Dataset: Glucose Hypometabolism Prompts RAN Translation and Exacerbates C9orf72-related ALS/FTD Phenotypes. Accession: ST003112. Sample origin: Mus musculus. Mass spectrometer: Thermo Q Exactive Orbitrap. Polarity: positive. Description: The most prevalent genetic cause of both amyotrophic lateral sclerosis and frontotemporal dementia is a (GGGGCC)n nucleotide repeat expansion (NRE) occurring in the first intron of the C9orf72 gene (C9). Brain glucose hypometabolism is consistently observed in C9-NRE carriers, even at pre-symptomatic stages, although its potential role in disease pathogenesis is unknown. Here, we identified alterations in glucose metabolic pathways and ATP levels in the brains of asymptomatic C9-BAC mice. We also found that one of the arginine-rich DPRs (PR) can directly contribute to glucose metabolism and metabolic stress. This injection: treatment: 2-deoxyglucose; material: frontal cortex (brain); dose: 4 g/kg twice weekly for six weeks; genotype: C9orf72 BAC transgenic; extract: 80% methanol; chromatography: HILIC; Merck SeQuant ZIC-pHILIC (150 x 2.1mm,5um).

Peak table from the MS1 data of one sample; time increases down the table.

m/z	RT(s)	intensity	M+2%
142.021	711	3.2e5	-
143.023	711	1.9e5	-
562.093	711	8.0e4	-
281.020	711	5.1e4	-
128.081	711	4.9e4	-
186.033	711	4.1e4	-
127.061	711	4.0e4	-
443.081	712	8.7e4	-
179.982	712	6.0e4	-
759.218	712	3.8e4	-
302.062	713	4.5e5	-
252.072	713	2.6e5	-
260.052	713	2.1e5	-
508.169	713	1.3e5	-
235.912	713	9.8e4	-
177.086	713	9.1e4	-
654.081	713	8.1e4	-
143.032	713	6.4e4	-
364.062	713	5.7e4	-
157.097	713	5.5e4	-
315.157	713	5.3e4	-
307.112	713	5.2e4	-
286.102	713	4.3e4	-
134.081	713	3.7e4	-
132.081	713	3.6e4	-
162.123	714	4.0e5	-
372.044	714	3.7e5	-
176.066	714	2.6e5	-
274.067	714	2.2e5	-
513.063	714	2.2e5	-
314.039	714	7.3e4	-
130.097	714	4.7e4	-
82.048	714	4.6e4	-
132.081	714	4.2e4	-
234.155	716	4.2e5	-
116.010	716	3.9e5	-
140.010	716	3.8e5	-
102.091	716	3.8e5	-
248.052	716	3.5e5	-
195.005	716	1.8e5	-
98.984	716	1.5e5	-
115.039	716	1.0e5	-
226.118	716	8.8e4	-
150.075	716	8.3e4	-
133.049	716	7.6e4	-
240.002	716	4.1e4	-
173.020	717	5.1e5	-
202.070	717	4.1e5	-
284.052	717	2.4e5	-
166.086	717	2.2e5	-
319.160	717	1.7e5	-
298.150	717	7.6e4	-
262.091	717	6.2e4	-
126.066	717	5.5e4	-
174.076	717	5.2e4	-
535.045	717	4.8e4	-
156.101	717	4.6e4	-
319.089	717	4.4e4	-
230.101	717	3.7e4	-
94.065	717	3.6e4	-
261.118	718	1.2e5	-
394.026	718	1.1e5	-
147.071	718	6.7e4	-
200.022	718	5.7e4	-
156.065	718	5.5e4	-
257.148	718	5.5e4	-
282.117	718	5.2e4	-
316.160	718	4.1e4	-
386.059	719	3.0e5	-
253.007	719	2.8e5	-
147.081	719	7.7e4	-
97.076	719	6.5e4	-
527.078	719	6.2e4	-
97.028	719	3.7e4	-
242.076	720	4.9e5	-
262.068	720	3.9e5	-
227.031	720	2.6e5	-
245.041	720	2.0e5	-
247.092	720	1.9e5	-
232.036	720	1.6e5	-
250.046	720	1.1e5	-
174.127	720	8.7e4	-
378.078	720	7.6e4	-
408.041	720	6.4e4	-
160.096	720	6.1e4	-
172.096	720	4.3e4	-
324.044	720	3.6e4	-
191.066	722	5.4e5	-
267.023	722	4.8e5	-
317.073	722	3.8e5	-
175.071	722	3.1e5	-
255.063	722	2.8e5	-
292.113	722	2.4e5	-
250.091	722	1.8e5	-
244.057	722	1.5e5	-
111.044	722	1.4e5	-
296.054	722	1.4e5	-
346.125	722	1.2e5	-
202.122	722	1.0e5	-
431.127	722	9.8e4	-
238.091	722	9.4e4	-
226.047	722	7.5e4	-
685.256	722	6.6e4	-
228.122	722	5.1e4	-
339.055	722	5.0e4	-
150.058	722	4.8e4	-
154.086	722	4.8e4	-
234.096	722	4.4e4	-
157.060	723	2.6e5	-
701.095	723	1.6e5	-
217.081	723	1.6e5	-
74.023	723	1.4e5	-
269.073	723	1.1e5	-
206.065	723	1.0e5	-
179.063	723	9.3e4	-
308.108	723	8.9e4	-
297.980	723	8.7e4	-
330.079	723	7.4e4	-
245.056	723	5.8e4	-
125.107	723	5.4e4	-
515.193	723	4.7e4	-
389.048	724	1.6e5	-
582.058	724	1.3e5	-
335.134	724	8.8e4	-
147.082	724	8.5e4	-
345.000	724	5.2e4	-
182.081	724	5.2e4	-
115.050	724	4.9e4	-
568.135	724	4.8e4	-
223.089	724	4.7e4	-
135.041	724	4.5e4	-
120.065	725	4.7e5	-
106.050	725	3.9e5	-
276.154	725	2.8e5	-
262.139	725	2.7e5	-
230.042	725	2.2e5	-
187.071	725	2.1e5	-
276.014	725	2.0e5	-
172.115	725	2.0e5	-
564.096	725	1.5e5	-
122.027	725	1.5e5	-
199.034	725	1.4e5	-
443.160	725	1.3e5	-
177.052	725	1.3e5	-
193.081	725	1.0e5	-
254.032	725	1.0e5	-
182.063	725	9.9e4	-
339.069	725	8.5e4	-
689.208	725	8.3e4	-
147.070	725	8.0e4	-
133.060	725	8.0e4	-
484.275	725	7.9e4	-
134.092	725	7.2e4	-
206.084	725	7.0e4	-
76.039	725	6.6e4	-
134.049	725	6.4e4	-
241.985	725	6.1e4	-
423.207	725	4.7e4	-
148.068	725	4.2e4	-
130.054	725	4.2e4	-
176.961	725	4.1e4	-
235.159	725	3.9e4	-
119.060	725	3.8e4	-
130.122	725	3.6e4	-
243.143	726	1.6e5	-
308.071	726	8.6e4	-
426.046	726	3.6e4	-
304.160	728	3.9e5	-
342.068	728	2.4e5	-
344.094	728	1.6e5	-
285.120	728	1.5e5	-
500.089	728	1.5e5	-
257.041	728	1.3e5	-
466.061	728	1.0e5	-
210.075	728	9.5e4	-
250.050	728	7.9e4	-
79.989	728	7.1e4	-
315.048	728	6.2e4	-
395.066	728	6.2e4	-
255.028	728	5.6e4	-
257.089	728	4.3e4	-
160.075	729	3.1e5	-
122.081	729	2.2e5	-
220.018	729	1.3e5	-
309.164	729	1.2e5	-
248.087	729	1.1e5	-
239.031	729	1.0e5	-
290.134	729	7.6e4	-
142.086	729	6.8e4	-
140.070	729	6.4e4	-
278.097	729	5.3e4	-
297.033	729	4.9e4	-
389.130	729	4.7e4	-
212.042	730	1.6e5	-
347.024	730	1.1e5	-
126.091	730	5.9e4	-
279.117	730	4.2e4	-
263.123	730	3.9e4	-
186.033	730	3.6e4	-
221.076	731	2.9e5	-
308.075	731	6.5e4	-
147.071	731	6.3e4	-
405.198	731	4.2e4	-
94.052	731	4.0e4	-
177.102	732	2.2e5	-
569.054	732	8.6e4	-
306.187	732	8.5e4	-
132.065	732	5.6e4	-
161.078	732	3.7e4	-
359.095	734	3.6e5	-
450.017	734	2.2e5	-
216.086	734	2.0e5	-
296.097	734	1.7e5	-
319.124	734	7.2e4	-
381.077	734	7.0e4	-
227.114	734	5.6e4	-
394.126	734	4.7e4	-
506.012	734	4.0e4	-
241.048	735	3.7e5	-
615.152	735	1.0e5	-
357.054	735	5.5e4	-
285.068	736	1.4e5	-
245.076	736	4.1e4	-
874.094	736	4.0e4	-
205.118	737	3.1e5	-
338.075	737	1.7e5	-
469.048	737	9.9e4	-
287.052	737	7.3e4	-
284.078	737	5.2e4	-
263.086	738	1.5e5	-
630.069	738	1.2e5	-
182.031	738	4.4e4	-
290.144	738	3.6e4	-
266.159	740	3.4e5	-
244.092	740	3.4e5	-
237.107	740	1.3e5	-
620.098	740	8.7e4	-
140.037	740	5.7e4	-
152.124	740	3.5e4	-
776.080	740	3.5e4	-
625.113	741	5.5e5	6
422.034	741	9.9e4	-
103.061	741	9.2e4	-
273.147	741	7.9e4	-
228.145	741	5.4e4	-
302.242	741	4.9e4	-
524.101	741	4.3e4	-
795.112	741	3.8e4	-
323.107	742	5.4e5	-
697.099	742	8.7e4	-
405.008	742	5.0e4	-
371.035	743	2.4e5	-
117.102	743	1.1e5	-
351.040	743	7.1e4	-
490.072	743	6.1e4	-
144.617	743	4.0e4	-
684.253	745	3.5e5	-
447.030	745	2.0e5	-
249.053	745	1.6e5	-
188.055	745	9.5e4	-
233.041	745	6.1e4	-
579.071	745	5.2e4	-
224.185	745	4.8e4	-
706.063	746	1.2e5	-
255.064	746	8.5e4	-
522.201	746	6.8e4	-
260.010	746	5.4e4	-
449.132	746	3.6e4	-
144.065	747	5.6e5	-
126.055	747	4.6e5	-
168.065	747	3.9e5	-
316.960	747	8.1e4	-
602.099	747	7.7e4	-
218.983	747	7.0e4	-
127.039	747	5.6e4	-
466.213	747	5.3e4	-
309.103	747	4.1e4	-
277.102	747	4.0e4	-
194.048	748	1.1e5	-
279.004	748	5.9e4	-
416.859	750	4.0e5	-
336.893	750	2.7e5	-
433.885	750	2.5e5	-
140.010	750	2.1e5	-
438.841	750	1.6e5	-
196.960	750	1.5e5	-
116.010	750	1.3e5	-
487.115	750	1.3e5	-
353.919	750	1.3e5	-
98.984	750	1.2e5	-
256.927	750	1.0e5	-
373.910	750	7.3e4	-
311.963	750	5.8e4	-
409.940	750	5.6e4	-
507.917	750	5.3e4	-
430.860	750	5.2e4	-
294.937	750	4.9e4	-
392.913	750	4.8e4	-
417.111	750	4.6e4	-
278.086	750	3.7e4	-
231.026	751	5.5e5	-
213.015	751	5.5e5	-
97.028	751	2.7e5	-
253.007	751	2.4e5	-
254.041	751	1.8e5	-
400.899	751	1.0e5	-
195.005	751	5.3e4	-
399.903	751	3.5e4	-
112.050	752	1.8e5	-
450.924	752	5.2e4	-
213.987	752	3.6e4	-
287.063	754	4.3e5	-
292.078	754	1.2e5	-
262.138	754	7.6e4	-
346.040	754	5.3e4	-
145.049	756	4.3e4	-
477.911	756	3.9e4	-
176.961	757	7.1e4	-
233.914	757	7.0e4	-
235.912	757	5.5e4	-
290.145	757	4.2e4	-
192.032	759	3.8e5	-
191.066	759	2.1e5	-
278.062	759	1.8e5	-
260.052	759	6.5e4	-
263.052	759	4.8e4	-
243.026	761	2.9e5	-
291.129	761	2.8e5	-
146.027	762	5.4e4	-
273.147	762	5.4e4	-
109.028	762	5.1e4	-
165.065	762	3.7e4	-
165.008	762	3.5e4	-
283.018	763	9.7e4	-
185.128	763	8.4e4	-
212.105	763	5.4e4	-
126.022	765	5.8e5	-
104.107	765	5.5e5	-
145.072	765	3.0e5	-
162.112	765	2.8e5	-
345.079	765	2.3e5	-
562.153	765	2.2e5	-
258.109	765	1.8e5	-
90.066	765	1.8e5	-
204.122	765	1.4e5	-
146.117	765	3.9e4	-
460.822	765	3.9e4	-
286.067	765	3.6e4	-
102.066	766	6.9e4	-
256.100	767	9.3e4	-
484.115	767	7.5e4	-
297.103	768	1.2e5	-
206.065	768	8.3e4	-
358.875	768	6.7e4	-
240.924	768	4.6e4	-
261.036	770	2.1e5	-
369.248	770	1.4e5	-
76.075	770	5.1e4	-
345.090	771	3.9e4	-
237.071	772	7.7e4	-
404.094	772	3.5e4	-
179.128	773	1.7e5	-
188.115	773	1.7e5	-
237.015	773	1.6e5	-
273.036	775	4.8e5	-
219.004	775	2.5e5	-
308.073	775	1.3e5	-
290.062	775	8.4e4	-
313.028	776	1.1e5	-
375.222	776	1.0e5	-
219.060	776	4.1e4	-
357.248	777	4.0e5	-
316.078	777	1.9e5	-
291.046	777	1.1e5	-
212.104	779	4.2e4	-
303.046	780	2.0e5	-
243.073	780	1.7e5	-
321.057	780	7.2e4	-
187.125	783	7.4e4	-
219.169	783	4.1e4	-
82.048	783	4.0e4	-
449.075	784	9.5e4	-
373.243	788	1.7e5	-
146.103	788	6.7e4	-
248.169	788	5.0e4	-
273.047	789	3.1e5	-
161.128	789	6.1e4	-
305.079	789	4.0e4	-
295.029	789	3.9e4	-
309.164	790	2.3e5	-
189.149	790	1.1e5	-
688.135	791	5.5e4	-
346.123	793	8.9e4	-
228.195	794	7.2e4	-
252.143	794	4.6e4	-
431.175	795	6.3e4	-
164.070	795	3.7e4	-
405.160	796	1.6e5	-
190.156	796	1.2e5	-
144.138	796	9.0e4	-
